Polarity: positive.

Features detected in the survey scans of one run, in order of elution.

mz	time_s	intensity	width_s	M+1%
415.951	91	4.5e1	4	-
362.962	92	4.7e1	8	-
664.087	94	4.5e1	2	-
120.029	94	7.0e1	10	-
661.073	94	3.7e1	11	-
397.988	95	8.5e1	10	-
1054.043	95	7.8e1	7	42
302.065	95	5.1e1	8	-
412.946	95	4.8e1	7	-
693.022	95	1.4e2	10	48
692.009	95	9.4e1	8	-
413.956	95	9.0e1	9	-
972.163	95	7.1e1	12	-
320.035	95	6.6e1	12	-
145.051	95	4.1e1	7	-
575.997	96	1.1e2	9	-
663.058	96	1.1e2	10	-
719.057	96	8.4e1	4	-
678.051	96	4.7e1	7	-
412.954	96	4.0e1	10	-
287.968	96	1.4e2	9	-
413.951	96	9.1e1	8	-
757.013	96	4.8e1	7	-
1022.080	96	4.2e1	7	-
454.978	96	4.2e1	9	-
1052.031	97	1.5e2	6	51
1102.036	97	6.5e1	7	-
319.042	97	6.4e1	9	-
695.025	97	5.4e1	5	-
567.036	97	4.7e1	7	-
998.131	97	3.6e1	4	-
577.003	97	3.8e1	8	53
625.985	98	3.6e1	2	-
415.960	100	4.2e1	4	-
304.043	100	9.8e1	9	-
130.049	101	7.7e1	9	-
326.966	101	9.1e1	5	21
228.965	101	8.9e1	6	-
256.966	101	4.7e1	7	-
211.965	102	1.2e2	6	-
298.014	102	5.2e1	6	-
285.940	102	4.8e1	4	-
256.960	102	6.8e1	4	-
256.129	103	3.8e1	4	-
228.010	104	5.0e1	7	-
502.102	104	4.7e1	5	-
190.072	107	4.6e1	6	-
173.139	110	3.9e1	3	-
322.101	111	5.9e1	4	-
482.092	111	4.8e1	5	-
470.099	111	5.5e1	3	-
298.565	112	8.5e1	5	27
409.076	112	5.9e1	4	-
319.065	112	5.2e1	3	-
165.054	113	1.4e2	4	-
130.050	113	1.3e2	4	-
312.126	113	1.1e2	2	-
538.111	113	1.0e2	4	-
298.560	113	8.8e1	6	-
666.059	113	6.5e1	4	-
308.576	113	6.3e1	3	-
101.023	113	4.9e1	4	-
243.044	113	3.8e1	4	-
269.565	113	3.5e1	3	-
136.077	113	6.5e1	3	-
241.154	114	5.2e1	4	-
186.959	118	4.4e1	5	-
138.092	119	6.6e1	3	-
141.960	120	1.3e2	69	-
241.155	120	3.6e1	14	-
473.201	120	8.0e1	4	-
158.004	120	7.2e1	16	-
412.153	121	5.2e1	3	-
164.075	122	1.0e2	4	-
116.071	122	7.0e1	3	-
152.058	122	4.9e1	3	-
180.071	122	4.1e1	3	-
102.126	124	3.6e1	4	-
140.034	125	5.6e1	3	-
342.139	130	8.7e1	3	-
186.957	131	5.7e1	28	-
102.014	132	4.4e1	24	-
132.049	134	9.0e1	4	9
347.007	134	6.8e1	4	-
318.043	134	5.3e1	4	-
427.966	134	5.1e1	3	-
229.103	134	3.6e1	4	-
282.150	135	4.3e1	4	-
323.062	136	8.0e1	4	-
319.043	136	4.6e1	4	-
186.960	138	5.2e1	5	-
356.013	138	4.2e1	3	-
128.952	139	7.3e1	26	-
146.060	141	1.1e2	2	-
403.108	142	6.8e1	3	-
130.009	143	4.4e1	26	-
191.035	143	5.0e1	3	-
208.061	143	4.5e1	3	-
568.156	144	4.0e1	3	-
211.080	145	1.4e2	3	-
343.039	146	6.9e1	2	-
125.023	147	7.5e1	2	-
358.998	147	6.2e1	2	-
138.055	147	5.2e1	3	-
143.039	147	3.5e1	3	-
130.968	150	8.1e1	47	-
128.951	150	6.0e1	5	-
127.039	151	9.8e1	3	-
311.074	151	8.4e1	2	-
750.033	151	5.4e1	3	30
109.027	151	4.6e1	3	-
223.051	151	3.7e1	4	-
461.955	152	1.3e2	3	-
380.993	152	1.0e2	3	-
118.033	152	7.2e1	2	-
166.036	152	7.0e1	3	-
148.026	152	5.6e1	3	-
460.950	152	4.8e1	3	-
463.946	152	4.6e1	3	-
167.091	154	1.2e2	3	-
121.085	154	1.0e2	3	-
131.050	154	4.6e1	4	-
236.132	154	4.2e1	2	-
186.955	155	5.4e1	5	-
102.014	156	5.2e1	17	-
365.181	158	4.4e1	5	-
158.081	158	1.3e2	4	11
358.085	158	1.1e2	4	-
384.110	158	9.0e1	3	-
342.113	158	4.7e1	5	-
195.123	159	3.9e1	5	-
162.055	160	4.8e1	3	-
130.009	162	4.1e1	16	-
282.972	163	6.2e1	4	-
182.043	164	3.5e1	4	-
415.102	165	4.4e1	3	-
130.967	166	9.1e1	43	-
174.969	168	6.0e1	3	-
299.053	168	3.6e1	4	-
238.092	169	1.5e2	3	-
400.137	169	1.3e2	2	-
188.110	169	1.1e2	3	-
283.077	169	7.4e1	2	-
278.124	169	5.6e1	4	-
186.959	170	6.4e1	22	-
284.990	178	5.5e1	3	-
154.988	180	3.5e1	7	-
186.957	181	6.4e1	28	-
239.146	181	5.6e1	4	-
113.964	186	1.4e2	94	-
392.142	187	1.1e2	4	-
334.032	188	1.3e2	2	-
117.092	188	9.0e1	3	-
379.063	188	5.0e1	2	-
250.144	189	1.0e2	2	-
347.126	189	5.4e1	3	-
130.009	189	4.8e1	31	-
158.003	196	1.1e2	76	-
102.015	198	4.8e1	30	-
950.013	199	8.2e1	3	-
739.098	199	4.1e1	4	-
407.057	199	4.1e1	2	-
209.060	200	1.1e2	5	-
449.060	200	7.7e1	4	-
239.049	200	7.1e1	4	-
368.095	200	6.9e1	3	-
550.023	200	6.8e1	2	-
996.074	200	5.7e1	2	-
352.075	200	5.1e1	4	-
998.067	200	4.8e1	3	-
351.096	200	4.0e1	5	-
259.123	200	3.9e1	6	-
391.092	200	3.6e1	4	-
467.061	200	1.2e2	4	-
209.057	200	9.9e1	3	-
393.064	200	8.7e1	5	-
185.125	200	6.8e1	2	-
1041.112	200	6.4e1	3	-
131.071	200	6.4e1	3	-
753.061	200	6.3e1	3	-
382.140	200	5.7e1	3	-
336.113	200	5.5e1	4	-
138.128	200	5.1e1	3	-
367.091	200	4.3e1	5	-
944.156	200	4.3e1	3	-
532.056	200	4.1e1	3	-
234.099	200	4.1e1	4	-
189.049	200	3.8e1	4	-
518.072	201	4.1e1	3	-
452.111	201	3.9e1	3	-
436.135	201	3.5e1	2	-
442.013	204	6.8e1	3	-
891.112	204	4.2e1	2	-
265.088	204	4.0e1	3	-
354.004	204	5.7e1	4	-
139.038	204	4.9e1	2	-
225.075	205	1.3e2	3	-
404.148	205	8.7e1	2	-
440.026	205	8.3e1	3	-
425.073	205	5.3e1	2	-
369.113	208	8.6e1	2	-
249.084	209	1.4e2	3	-
457.101	210	5.4e1	7	-
186.957	211	7.2e1	20	-
757.189	213	4.9e1	4	-
130.009	216	5.3e1	16	-
422.157	220	6.2e1	2	-
369.115	220	1.3e2	4	-
459.049	220	6.3e1	2	-
427.111	220	3.5e1	3	-
407.099	222	1.3e2	3	-
207.065	223	5.5e1	8	-
141.960	223	8.9e1	169	-
648.064	223	6.1e1	2	58
441.134	223	4.3e1	4	-
422.129	224	1.2e2	3	-
597.158	224	3.9e1	3	-
364.118	224	6.0e1	3	-
369.107	225	9.1e1	3	-
186.959	227	6.3e1	17	16
398.178	228	1.4e2	3	-
236.131	228	5.5e1	2	-
487.047	229	1.0e2	3	-
174.967	229	7.1e1	4	-
811.168	229	6.4e1	3	-
418.165	229	6.2e1	2	-
643.149	229	3.8e1	2	-
414.074	229	3.5e1	3	-
226.081	229	1.5e2	3	-
387.121	229	1.4e2	3	-
607.126	229	1.2e2	3	-
409.105	229	1.0e2	5	-
233.085	229	9.5e1	3	-
175.040	229	9.0e1	3	-
667.100	229	5.5e1	2	-
791.260	229	5.3e1	3	-
448.043	229	5.2e1	3	-
800.181	229	4.5e1	2	-
328.031	229	3.7e1	3	-
479.071	231	5.5e1	3	-
423.074	231	9.2e1	3	-
319.140	231	8.3e1	3	-
558.170	231	6.8e1	3	-
383.114	231	6.8e1	4	-
431.102	231	6.0e1	3	-
453.032	231	5.4e1	3	-
403.111	231	5.3e1	5	-
381.104	231	4.9e1	3	-
177.079	231	4.6e1	3	-
531.986	232	3.7e1	3	-
370.111	236	4.8e1	3	-
441.037	237	1.2e2	3	-
411.080	237	1.1e2	3	-
795.197	237	9.0e1	2	-
224.067	237	8.5e1	3	-
208.068	238	9.1e1	3	-
810.107	238	8.1e1	3	-
611.141	238	7.7e1	4	-
338.006	238	5.0e1	2	-
409.102	238	8.8e1	3	-
341.131	238	6.0e1	4	-
225.150	240	9.7e1	4	-
189.126	240	7.4e1	3	-
161.135	240	3.9e1	2	-
387.193	240	1.3e2	2	-
149.097	240	5.3e1	4	-
191.032	241	3.7e1	4	-
787.201	243	6.9e1	4	41
503.176	245	3.7e1	3	-
757.186	245	1.1e2	3	-
128.953	246	7.3e1	60	-
251.093	247	4.5e1	3	-
154.987	247	3.9e1	15	-
424.001	248	3.9e1	2	-
207.065	249	7.2e1	4	-
218.104	249	4.7e1	3	-
193.049	250	4.3e1	2	-
353.164	251	6.7e1	3	-
111.984	252	4.1e1	3	-
476.292	253	5.7e1	2	-
102.014	254	5.3e1	40	-
648.063	254	3.8e1	3	45
433.104	255	1.3e2	3	-
162.057	255	4.2e1	4	-
434.099	255	4.0e1	3	-
340.152	255	1.1e2	5	-
127.040	256	8.0e1	4	-
376.039	256	6.0e1	4	-
345.111	256	5.0e1	4	-
231.049	256	9.0e1	2	-
449.097	257	1.0e2	3	-
235.555	259	1.3e2	3	-
575.167	261	1.4e2	4	-
741.210	261	9.2e1	5	-
575.157	261	1.4e2	4	-
741.201	262	8.3e1	4	-
315.133	262	3.5e1	3	-
511.145	263	8.9e1	4	-
520.311	263	3.9e1	5	-
512.191	265	7.6e1	3	-
240.069	266	1.0e2	3	15
535.987	266	7.6e1	4	-
402.115	266	6.4e1	3	-
118.032	266	8.0e1	3	-
452.024	266	5.4e1	3	-
206.052	266	5.1e1	3	-
534.979	266	3.7e1	4	-
799.314	267	1.0e2	4	-
130.066	267	9.7e1	4	15
205.045	267	6.6e1	3	-
154.988	270	4.3e1	5	-
741.210	271	5.1e1	4	-
225.147	272	1.2e2	4	-
440.101	272	1.1e2	4	-
441.111	272	7.2e1	4	-
440.106	273	1.1e2	4	-
165.127	273	5.5e1	3	-
575.159	273	4.8e1	6	43
674.099	276	5.9e1	4	-
632.065	276	8.9e1	3	44
538.213	279	5.8e1	3	-
311.123	279	5.3e1	4	-
341.134	279	4.8e1	3	-
113.965	280	1.4e2	91	-
609.165	280	3.5e1	4	60
186.957	280	7.4e1	58	-
219.101	281	9.8e1	4	-
540.236	281	5.6e1	4	-
512.195	282	5.3e1	5	-
374.139	283	5.6e1	4	21
237.111	284	8.6e1	3	-
306.093	284	7.3e1	3	-
452.064	284	3.5e1	3	-
130.066	285	7.7e1	3	-
292.076	285	3.5e1	3	-
257.102	287	1.2e2	3	13
464.203	287	8.6e1	4	32
443.111	287	8.4e1	3	-
123.045	287	7.2e1	3	-
355.113	287	6.5e1	4	-
454.048	287	5.7e1	4	-
419.148	287	4.4e1	4	-
147.045	287	3.7e1	3	-
325.104	287	3.5e1	4	-
154.991	289	4.9e1	11	-
365.042	292	1.3e2	3	-
1038.237	292	1.0e2	3	46
619.057	292	8.0e1	3	34
373.073	292	7.1e1	6	-
601.050	292	5.0e1	5	-
1043.177	292	4.6e1	3	-
1061.138	292	4.0e1	4	-
719.090	292	1.3e2	4	-
1414.188	292	1.2e2	4	-
207.292	292	8.9e1	3	-
663.100	292	7.7e1	4	-
503.106	292	7.3e1	3	-
331.115	292	7.1e1	5	-
435.012	292	6.5e1	3	-
701.126	292	5.5e1	3	-
589.103	292	5.4e1	4	-
634.097	292	4.6e1	4	-
426.152	292	3.6e1	4	-
987.170	293	1.2e2	3	-
383.101	293	1.2e2	2	-
1073.126	293	1.1e2	4	-
513.079	293	1.0e2	7	-
1059.108	293	9.6e1	4	87
327.066	293	7.8e1	4	-
1413.191	293	7.4e1	3	-
413.010	293	7.3e1	5	-
531.104	293	6.9e1	4	-
1019.193	293	6.6e1	3	-
369.093	293	6.2e1	3	-
355.062	293	6.0e1	8	-
499.065	293	5.9e1	4	-
1080.121	293	5.9e1	3	55
331.110	293	5.2e1	7	-
1070.121	293	4.5e1	3	68
1021.206	293	4.4e1	3	51
1383.248	293	4.0e1	3	-
809.286	293	3.6e1	5	-
350.004	293	1.3e2	6	-
695.127	293	5.9e1	4	-
825.291	293	5.0e1	4	-
696.135	293	4.6e1	3	-
809.303	293	3.8e1	4	-
412.003	294	7.7e1	5	-
351.008	294	6.3e1	5	29
229.975	294	7.4e1	10	-
367.014	294	4.1e1	5	-
365.166	296	9.9e1	3	-
394.001	297	8.2e1	5	-
251.181	297	5.0e1	4	-
1128.052	297	3.6e1	3	-
545.120	297	3.5e1	5	-
1076.128	297	1.1e2	4	-
372.121	297	9.6e1	4	-
393.994	297	8.6e1	4	-
733.070	297	7.9e1	4	-
